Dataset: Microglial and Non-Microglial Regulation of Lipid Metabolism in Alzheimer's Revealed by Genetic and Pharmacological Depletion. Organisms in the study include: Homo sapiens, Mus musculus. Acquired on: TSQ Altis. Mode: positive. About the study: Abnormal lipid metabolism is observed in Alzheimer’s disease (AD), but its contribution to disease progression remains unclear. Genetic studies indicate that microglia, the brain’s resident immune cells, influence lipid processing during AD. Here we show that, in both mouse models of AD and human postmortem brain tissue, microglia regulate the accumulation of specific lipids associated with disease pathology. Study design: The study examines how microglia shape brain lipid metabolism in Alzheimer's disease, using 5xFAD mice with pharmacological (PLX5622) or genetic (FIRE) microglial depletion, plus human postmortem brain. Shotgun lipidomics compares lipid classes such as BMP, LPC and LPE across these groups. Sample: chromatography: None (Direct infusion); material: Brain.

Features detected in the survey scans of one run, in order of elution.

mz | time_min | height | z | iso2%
963.7 | 0.80 | 3.1e5 | - | -
903.8 | 0.80 | 3.0e5 | - | -
559.7 | 0.81 | 3.5e5 | - | -
535.3 | 0.81 | 3.3e5 | - | -
918.4 | 0.81 | 3.2e5 | - | -
606.9 | 0.81 | 2.9e5 | - | -
709.3 | 0.81 | 2.9e5 | - | -
962.9 | 0.81 | 2.8e5 | - | -
903.0 | 0.81 | 2.7e5 | - | -
873.7 | 0.81 | 2.6e5 | - | -
994.0 | 0.81 | 2.3e5 | - | -
608.4 | 0.82 | 3.4e5 | - | -
704.0 | 0.82 | 3.2e5 | - | -
620.7 | 0.82 | 3.0e5 | - | -
574.9 | 0.83 | 3.8e5 | - | -
573.8 | 0.83 | 3.6e5 | - | -
845.6 | 0.83 | 3.6e5 | - | -
874.5 | 0.83 | 3.3e5 | - | -
950.9 | 0.83 | 2.8e5 | - | -
643.7 | 0.83 | 2.2e5 | - | -
858.9 | 0.84 | 3.7e5 | - | -
588.6 | 0.84 | 3.7e5 | - | -
749.6 | 0.84 | 3.7e5 | - | -
648.4 | 0.84 | 3.7e5 | - | -
505.2 | 0.84 | 3.6e5 | - | -
597.7 | 0.84 | 3.5e5 | - | -
613.0 | 0.84 | 3.5e5 | - | -
534.6 | 0.84 | 3.4e5 | - | -
663.0 | 0.84 | 3.4e5 | - | -
855.0 | 0.84 | 3.3e5 | 1 | -
513.4 | 0.84 | 3.3e5 | - | -
875.1 | 0.84 | 3.1e5 | - | -
991.6 | 0.84 | 3.1e5 | - | -
578.3 | 0.84 | 3.0e5 | - | -
626.0 | 0.84 | 2.7e5 | - | -
895.1 | 0.84 | 2.5e5 | - | -
965.0 | 0.84 | 2.1e5 | - | -
687.1 | 0.84 | 3.6e5 | - | -
803.9 | 0.84 | 3.6e5 | - | -
915.3 | 0.84 | 3.6e5 | - | -
560.9 | 0.84 | 3.5e5 | - | -
960.5 | 0.84 | 3.5e5 | - | -
891.5 | 0.84 | 3.5e5 | - | -
726.3 | 0.84 | 3.4e5 | - | -
919.5 | 0.84 | 3.4e5 | - | -
920.7 | 0.84 | 3.3e5 | - | -
976.7 | 0.84 | 3.3e5 | - | -
678.7 | 0.84 | 3.2e5 | - | -
985.7 | 0.84 | 3.0e5 | - | -
579.7 | 0.84 | 2.9e5 | - | -
721.0 | 0.84 | 2.9e5 | - | -
638.7 | 0.84 | 2.8e5 | - | -
581.6 | 0.84 | 2.5e5 | - | -
862.7 | 0.84 | 1.9e5 | - | -
504.5 | 0.85 | 3.5e5 | - | -
888.5 | 0.85 | 3.4e5 | - | -
514.4 | 0.85 | 3.2e5 | - | -
667.6 | 0.85 | 3.2e5 | - | -
710.2 | 0.85 | 3.2e5 | - | -
516.8 | 0.85 | 3.2e5 | - | -
987.3 | 0.85 | 3.2e5 | 1 | -
975.5 | 0.85 | 3.1e5 | - | -
914.7 | 0.85 | 3.1e5 | - | -
595.6 | 0.85 | 2.9e5 | - | -
511.7 | 0.85 | 2.8e5 | - | -
714.8 | 0.85 | 2.4e5 | - | -
586.4 | 0.86 | 3.6e5 | - | -
893.5 | 0.86 | 3.6e5 | - | -
506.3 | 0.86 | 3.3e5 | - | -
985.3 | 0.86 | 3.3e5 | - | -
596.1 | 0.86 | 2.6e5 | - | -
732.7 | 0.86 | 2.5e5 | - | -
890.1 | 0.86 | 2.0e5 | - | -
666.6 | 0.87 | 3.4e5 | - | -
898.2 | 0.87 | 3.4e5 | - | -
512.5 | 0.87 | 3.3e5 | - | -
665.1 | 0.87 | 3.1e5 | - | -
829.2 | 0.87 | 3.0e5 | - | -
943.0 | 0.87 | 2.8e5 | - | -
621.0 | 0.87 | 2.7e5 | - | -
635.5 | 0.87 | 2.6e5 | - | -
954.9 | 0.87 | 2.5e5 | - | -
621.9 | 0.87 | 2.0e5 | - | -
599.8 | 0.88 | 3.8e5 | - | -
594.8 | 0.88 | 3.8e5 | - | -
717.7 | 0.88 | 3.8e5 | - | -
826.9 | 0.88 | 3.8e5 | - | -
633.7 | 0.88 | 3.8e5 | - | -
887.6 | 0.88 | 3.6e5 | - | -
567.3 | 0.88 | 3.5e5 | - | -
579.2 | 0.88 | 3.5e5 | - | -
622.4 | 0.88 | 3.2e5 | - | -
977.4 | 0.88 | 3.2e5 | - | -
582.8 | 0.88 | 3.2e5 | - | -
845.3 | 0.88 | 3.2e5 | - | -
709.5 | 0.88 | 3.0e5 | - | -
887.0 | 0.88 | 2.8e5 | - | -
944.6 | 0.88 | 2.5e5 | - | -
566.1 | 0.88 | 2.5e5 | - | -
619.1 | 0.89 | 3.7e5 | - | -
923.4 | 0.89 | 3.5e5 | - | -
672.5 | 0.89 | 3.5e5 | - | -
716.2 | 0.89 | 3.4e5 | - | -
526.9 | 0.89 | 3.2e5 | - | -
949.2 | 0.89 | 3.0e5 | - | -
947.2 | 0.89 | 2.9e5 | - | -
625.1 | 0.89 | 2.7e5 | - | -
550.9 | 0.90 | 3.7e5 | - | -
626.8 | 0.90 | 2.8e5 | - | -
624.3 | 0.90 | 2.2e5 | - | -
872.7 | 0.90 | 2.2e5 | - | -
945.8 | 0.91 | 3.7e5 | - | -
939.9 | 0.91 | 3.4e5 | - | -
603.7 | 0.91 | 3.4e5 | - | -
937.4 | 0.91 | 3.0e5 | - | -
944.1 | 0.91 | 2.2e5 | - | -
974.8 | 0.92 | 2.9e5 | - | -
893.7 | 0.92 | 2.9e5 | - | -
873.7 | 0.92 | 2.9e5 | - | -
508.7 | 0.92 | 2.8e5 | - | -
655.0 | 0.92 | 2.2e5 | - | -
522.0 | 0.92 | 2.0e5 | - | -
880.5 | 0.93 | 3.8e5 | - | -
591.0 | 0.93 | 3.4e5 | - | -
684.4 | 0.93 | 3.0e5 | - | -
690.8 | 0.93 | 2.7e5 | - | -
920.3 | 0.93 | 2.7e5 | - | -
513.5 | 0.93 | 2.5e5 | - | -
527.8 | 0.93 | 1.9e5 | - | -
978.5 | 0.94 | 3.5e5 | - | -
571.9 | 0.94 | 3.2e5 | - | -
910.8 | 0.94 | 3.1e5 | - | -
583.2 | 0.94 | 3.1e5 | - | -
925.1 | 0.94 | 2.9e5 | - | -
867.8 | 0.94 | 2.6e5 | - | -
719.9 | 0.94 | 2.4e5 | - | -
744.1 | 0.95 | 2.8e5 | - | -
860.8 | 0.95 | 2.8e5 | - | -
516.3 | 0.95 | 2.4e5 | - | -
652.8 | 0.95 | 2.1e5 | - | -
770.2 | 0.95 | 3.8e5 | - | -
685.9 | 0.95 | 3.3e5 | - | -
687.7 | 0.95 | 3.1e5 | - | -
532.9 | 0.95 | 3.0e5 | - | -
554.0 | 0.95 | 3.0e5 | - | -
991.2 | 0.95 | 3.0e5 | - | -
530.5 | 0.95 | 2.9e5 | - | -
597.4 | 0.95 | 2.7e5 | - | -
578.7 | 0.96 | 3.7e5 | - | -
598.7 | 0.96 | 3.7e5 | - | -
997.7 | 0.96 | 3.2e5 | - | -
752.8 | 0.96 | 3.1e5 | - | -
649.9 | 0.96 | 3.1e5 | - | -
625.6 | 0.96 | 2.9e5 | - | -
568.6 | 0.96 | 2.8e5 | - | -
851.1 | 0.96 | 2.8e5 | - | -
689.6 | 0.97 | 3.6e5 | - | -
899.8 | 0.97 | 3.5e5 | - | -
555.9 | 0.97 | 3.5e5 | - | -
776.0 | 0.97 | 3.5e5 | - | -
852.0 | 0.97 | 3.4e5 | - | -
845.6 | 0.97 | 3.3e5 | - | -
879.7 | 0.97 | 3.0e5 | - | -
628.1 | 0.97 | 2.8e5 | - | -
505.4 | 0.97 | 2.6e5 | - | -
975.3 | 0.97 | 2.6e5 | - | -
992.1 | 0.98 | 3.6e5 | - | -
682.9 | 0.98 | 3.6e5 | - | -
662.7 | 0.98 | 3.2e5 | - | -
611.5 | 0.98 | 2.9e5 | - | -
523.5 | 0.98 | 2.7e5 | - | -
522.4 | 0.98 | 2.6e5 | - | -
521.2 | 0.98 | 2.6e5 | - | -
619.5 | 0.99 | 3.5e5 | - | -
760.9 | 0.99 | 3.4e5 | - | -
620.3 | 0.99 | 3.4e5 | - | -
630.8 | 0.99 | 3.4e5 | - | -
634.5 | 0.99 | 3.4e5 | - | -
913.4 | 0.99 | 3.3e5 | - | -
902.0 | 0.99 | 3.2e5 | - | -
642.4 | 0.99 | 3.2e5 | - | -
688.6 | 0.99 | 3.1e5 | - | -
929.0 | 0.99 | 3.1e5 | - | -
610.7 | 0.99 | 3.0e5 | - | -
644.3 | 0.99 | 2.8e5 | - | -
552.8 | 0.99 | 2.8e5 | - | -
612.2 | 0.99 | 2.6e5 | - | -
527.4 | 0.99 | 2.4e5 | - | -
930.7 | 1.00 | 3.8e5 | - | -
589.2 | 1.00 | 3.8e5 | - | -
653.4 | 1.00 | 3.7e5 | - | -
874.2 | 1.00 | 3.5e5 | - | -
998.2 | 1.00 | 3.4e5 | - | -
585.1 | 1.00 | 3.3e5 | - | -
536.2 | 1.00 | 3.2e5 | - | -
554.8 | 1.00 | 3.2e5 | - | -
906.1 | 1.00 | 3.0e5 | - | -
960.3 | 1.00 | 3.0e5 | - | -
989.4 | 1.00 | 2.9e5 | - | -
800.9 | 1.00 | 2.6e5 | - | -
936.5 | 1.00 | 3.8e5 | - | -
887.4 | 1.00 | 3.8e5 | 1 | -
985.8 | 1.00 | 3.8e5 | - | -
942.0 | 1.00 | 3.7e5 | - | -
708.0 | 1.00 | 3.5e5 | - | -
915.6 | 1.00 | 3.3e5 | - | -
900.8 | 1.00 | 3.2e5 | - | -
955.8 | 1.00 | 3.2e5 | - | -
962.9 | 1.00 | 3.2e5 | - | -
981.5 | 1.00 | 3.2e5 | - | -
935.0 | 1.00 | 3.0e5 | - | -
993.9 | 1.00 | 3.0e5 | - | -
612.5 | 1.00 | 2.4e5 | - | -
864.6 | 5.02 | 3.6e5 | - | -
907.5 | 5.02 | 3.6e5 | - | -
965.4 | 5.02 | 3.6e5 | - | -
958.7 | 5.02 | 3.3e5 | - | -
640.4 | 5.02 | 3.3e5 | - | -
641.6 | 5.02 | 3.2e5 | - | -
664.7 | 5.02 | 3.1e5 | - | -
714.7 | 5.02 | 3.1e5 | - | -
962.4 | 5.02 | 3.0e5 | 1 | -
626.0 | 5.02 | 2.7e5 | - | -
650.8 | 5.03 | 3.8e5 | - | -
906.8 | 5.03 | 3.7e5 | - | -
920.0 | 5.03 | 3.6e5 | - | -
646.3 | 5.03 | 3.5e5 | - | -
812.8 | 5.03 | 3.4e5 | - | -
715.7 | 5.03 | 3.3e5 | - | -
668.3 | 5.03 | 3.1e5 | - | -
917.1 | 5.03 | 3.1e5 | - | -
675.9 | 5.03 | 2.9e5 | - | -
605.9 | 5.03 | 2.8e5 | - | -
718.0 | 5.03 | 2.7e5 | - | -
972.5 | 5.04 | 3.8e5 | - | -
764.8 | 5.04 | 3.8e5 | - | -
976.3 | 5.04 | 3.7e5 | 1 | -
773.3 | 5.04 | 3.4e5 | - | -
747.7 | 5.04 | 2.8e5 | - | -
731.9 | 5.04 | 2.8e5 | - | -
895.7 | 5.04 | 2.8e5 | - | -
725.9 | 5.04 | 2.7e5 | - | -
944.1 | 5.04 | 2.6e5 | - | -
659.9 | 5.04 | 2.3e5 | - | -
999.0 | 5.04 | 2.2e5 | - | -
912.4 | 5.06 | 3.8e5 | - | -
890.8 | 5.06 | 3.4e5 | - | -
606.8 | 5.06 | 3.4e5 | - | -
743.3 | 5.06 | 3.1e5 | - | -
973.9 | 5.06 | 2.7e5 | - | -
661.9 | 5.06 | 2.6e5 | - | -
924.2 | 5.06 | 2.6e5 | - | -
933.2 | 5.07 | 3.6e5 | - | -
977.9 | 5.07 | 3.5e5 | - | -
949.4 | 5.07 | 3.4e5 | - | -
909.9 | 5.07 | 3.4e5 | 1 | -
785.9 | 5.07 | 3.3e5 | - | -
989.0 | 5.07 | 3.2e5 | - | -
695.8 | 5.07 | 3.2e5 | - | -
642.0 | 5.07 | 3.1e5 | - | -
731.2 | 5.07 | 3.1e5 | - | -
954.7 | 5.07 | 3.1e5 | - | -
703.1 | 5.07 | 3.1e5 | - | -
908.7 | 5.07 | 3.0e5 | - | -
889.7 | 5.07 | 2.9e5 | - | -
996.9 | 5.07 | 2.9e5 | - | -
671.7 | 5.07 | 2.9e5 | - | -
734.9 | 5.08 | 3.7e5 | - | -
984.6 | 5.08 | 3.5e5 | - | -
777.9 | 5.08 | 3.5e5 | - | -
941.5 | 5.08 | 3.3e5 | - | -
982.6 | 5.08 | 3.2e5 | - | -
674.2 | 5.08 | 3.1e5 | - | -
957.8 | 5.08 | 2.9e5 | - | -
726.7 | 5.08 | 2.9e5 | - | -
986.3 | 5.08 | 2.9e5 | - | -
641.1 | 5.10 | 3.8e5 | - | -
797.0 | 5.10 | 3.7e5 | - | -
616.8 | 5.10 | 3.6e5 | - | -
904.1 | 5.10 | 3.4e5 | - | -
688.8 | 5.10 | 3.2e5 | - | -
653.9 | 5.10 | 3.1e5 | - | -
660.9 | 5.10 | 3.0e5 | - | -
881.0 | 5.10 | 2.8e5 | - | -
961.0 | 5.10 | 2.8e5 | - | -
967.8 | 5.10 | 2.6e5 | - | -
933.6 | 5.10 | 2.5e5 | - | -
666.7 | 5.10 | 2.1e5 | - | -
749.1 | 5.11 | 3.3e5 | - | -
845.2 | 5.11 | 2.9e5 | - | -
969.4 | 5.11 | 2.9e5 | - | -
610.5 | 5.11 | 2.8e5 | - | -
618.9 | 5.11 | 2.5e5 | - | -
648.9 | 5.12 | 3.3e5 | - | -
747.4 | 5.12 | 3.2e5 | - | -
998.9 | 5.12 | 2.9e5 | - | -
750.1 | 5.12 | 2.8e5 | - | -
941.2 | 5.12 | 2.8e5 | - | -
993.2 | 5.14 | 3.6e5 | - | -
691.1 | 5.14 | 3.4e5 | - | -
776.0 | 5.14 | 3.3e5 | - | -
990.6 | 5.14 | 2.9e5 | - | -
684.9 | 5.14 | 2.8e5 | - | -
843.4 | 5.14 | 2.6e5 | - | -
970.9 | 5.14 | 2.6e5 | - | -
775.0 | 5.15 | 3.6e5 | - | -
967.0 | 5.15 | 3.4e5 | - | -
860.7 | 5.15 | 3.4e5 | - | -
678.9 | 5.15 | 3.3e5 | - | -
991.5 | 5.15 | 3.1e5 | 1 | -
901.5 | 5.15 | 3.0e5 | - | -
875.0 | 5.15 | 2.8e5 | - | -
892.1 | 5.16 | 3.3e5 | - | -
713.1 | 5.16 | 3.2e5 | - | -
979.7 | 5.16 | 3.0e5 | - | -
761.8 | 5.16 | 3.0e5 | - | -
627.0 | 5.16 | 2.7e5 | - | -
855.1 | 5.16 | 2.5e5 | - | -
667.4 | 5.18 | 3.4e5 | - | -
747.0 | 5.18 | 3.3e5 | - | -
968.9 | 5.18 | 3.1e5 | - | -
719.7 | 5.18 | 3.1e5 | - | -
921.8 | 5.19 | 3.8e5 | 1 | -
878.0 | 5.19 | 3.4e5 | - | -
668.6 | 5.19 | 3.4e5 | - | -
943.5 | 5.19 | 3.3e5 | - | -
635.5 | 5.19 | 3.2e5 | - | -
902.4 | 5.19 | 3.1e5 | - | -
762.8 | 5.19 | 3.0e5 | - | -
625.8 | 5.19 | 2.9e5 | - | -
684.5 | 5.19 | 2.7e5 | - | -
688.5 | 5.19 | 2.7e5 | - | -
704.5 | 5.20 | 3.8e5 | - | -
691.5 | 5.20 | 3.5e5 | - | -
930.7 | 5.20 | 3.3e5 | - | -
873.6 | 5.20 | 3.1e5 | - | -
842.7 | 5.20 | 3.1e5 | - | -
659.1 | 5.20 | 3.0e5 | - | -
608.4 | 5.20 | 2.9e5 | - | -
619.9 | 5.20 | 2.6e5 | - | -
662.3 | 5.20 | 2.4e5 | - | -
748.5 | 5.22 | 3.7e5 | - | -
665.8 | 5.22 | 3.0e5 | - | -
716.1 | 5.22 | 3.0e5 | - | -
664.1 | 5.22 | 2.9e5 | - | -
608.0 | 5.22 | 2.7e5 | - | -
879.6 | 5.23 | 3.3e5 | - | -
614.8 | 5.23 | 3.2e5 | - | -
933.9 | 5.23 | 3.2e5 | - | -
985.1 | 5.23 | 3.0e5 | - | -
956.0 | 5.23 | 2.8e5 | - | -
620.9 | 5.23 | 2.7e5 | - | -
980.6 | 5.23 | 2.7e5 | - | -
928.7 | 5.23 | 2.5e5 | - | -
619.4 | 5.24 | 3.6e5 | - | -
754.7 | 5.24 | 3.4e5 | - | -
626.6 | 5.24 | 3.2e5 | - | -
660.3 | 5.24 | 3.1e5 | - | -
968.3 | 5.24 | 3.0e5 | - | -
986.2 | 5.24 | 3.0e5 | - | -
726.8 | 5.24 | 3.0e5 | - | -
609.6 | 5.24 | 3.0e5 | - | -
727.8 | 5.26 | 3.8e5 | - | -
656.1 | 5.26 | 3.1e5 | - | -
717.0 | 5.26 | 2.8e5 | - | -
936.9 | 5.26 | 2.7e5 | - | -
685.6 | 5.27 | 3.5e5 | - | -
983.4 | 5.27 | 3.3e5 | 1 | -
696.7 | 5.27 | 3.2e5 | - | -
895.6 | 5.27 | 3.0e5 | - | -
627.6 | 5.27 | 2.9e5 | - | -
929.8 | 5.27 | 2.6e5 | - | -
644.5 | 5.27 | 2.1e5 | - | -
647.3 | 5.28 | 3.5e5 | - | -
697.8 | 5.28 | 3.4e5 | - | -
633.4 | 5.28 | 3.2e5 | - | -
994.9 | 5.28 | 3.2e5 | 1 | -
713.9 | 5.28 | 3.1e5 | - | -
978.5 | 5.28 | 2.9e5 | - | -
843.1 | 5.28 | 2.6e5 | - | -
716.5 | 5.30 | 3.7e5 | - | -
705.6 | 5.30 | 3.4e5 | - | -
879.3 | 5.30 | 3.1e5 | - | -
668.3 | 5.30 | 2.8e5 | - | -
690.3 | 5.30 | 2.6e5 | - | -
636.4 | 5.31 | 3.5e5 | - | -
954.1 | 5.31 | 3.4e5 | - | -
799.9 | 5.31 | 3.2e5 | - | -
987.3 | 5.31 | 3.2e5 | - | -
972.0 | 5.31 | 3.0e5 | - | -
937.4 | 5.32 | 3.8e5 | - | -
610.1 | 5.32 | 3.7e5 | - | -
957.0 | 5.32 | 3.5e5 | - | -
977.0 | 5.32 | 3.4e5 | - | -
920.4 | 5.32 | 3.3e5 | - | -
605.3 | 5.32 | 3.2e5 | - | -
998.9 | 5.32 | 3.1e5 | - | -
981.0 | 5.32 | 2.9e5 | - | -
666.1 | 5.32 | 2.7e5 | - | -
899.7 | 5.34 | 3.8e5 | - | -
